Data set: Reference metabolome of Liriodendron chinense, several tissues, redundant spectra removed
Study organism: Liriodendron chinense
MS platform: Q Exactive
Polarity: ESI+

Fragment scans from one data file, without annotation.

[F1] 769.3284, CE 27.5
447.176 <100> / 315.134 <44>
255.113 <18> / 401.170 <13>
297.123 <9> / 269.128 <6>
187.060 <4> / 148.076 <4>
448.179 <3> / 227.117 <3>

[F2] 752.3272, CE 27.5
279.102 <100> / 296.128 <41>
221.096 <23> / 249.091 <18>
234.067 <5> / 206.073 <4>

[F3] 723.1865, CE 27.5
441.092 <100> / 261.028 <78>
279.039 <47> / 201.007 <43>
219.018 <36> / 321.049 <33>
98.976 <23> / 399.081 <23>
381.071 <22> / 189.007 <19>

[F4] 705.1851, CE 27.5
705.185 <100> / 543.132 <25>
423.082 <3> / 525.121 <1>
231.077 <1> / 219.018 <1>

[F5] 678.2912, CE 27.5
606.284 <100> / 622.278 <78>
459.219 <38> / 621.272 <36>
638.270 <31> / 678.294 <27>
645.291 <23> / 475.214 <23>
593.232 <23> / 547.275 <21>

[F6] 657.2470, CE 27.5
639.237 <100> / 579.214 <36>
657.248 <28> / 607.210 <15>
519.193 <12> / 463.169 <5>
476.120 <4> / 506.186 <4>
545.760 <4> / 441.183 <4>

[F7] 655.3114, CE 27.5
655.313 <100> / 75.045 <31>
461.196 <30> / 549.247 <17>
462.204 <14> / 595.290 <14>
433.202 <13> / 435.216 <12>
434.211 <10> / 463.212 <10>

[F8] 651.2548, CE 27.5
651.257 <100> / 345.109 <37>
591.236 <2> / 229.123 <1>
56.966 <1>

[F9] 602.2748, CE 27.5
279.102 <100> / 221.096 <34>
308.128 <25> / 249.091 <24>
602.275 <22> / 261.091 <18>
206.073 <8> / 234.067 <7>
178.078 <6> / 218.073 <5>

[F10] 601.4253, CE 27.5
221.154 <100> / 601.430 <64>
165.091 <44> / 119.086 <37>
93.070 <32> / 145.101 <28>
81.071 <27> / 105.070 <25>
121.101 <21> / 157.101 <21>

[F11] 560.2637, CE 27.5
279.101 <100> / 296.128 <32>
221.096 <23> / 249.091 <17>
206.073 <5> / 234.067 <5>
178.078 <3>

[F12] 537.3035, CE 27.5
537.303 <100> / 67.055 <1>
70.015 <1> / 81.070 <1>
301.202 <1> / 55.055 <1>
70.011 <1> / 93.070 <1>
105.070 <1> / 95.086 <1>
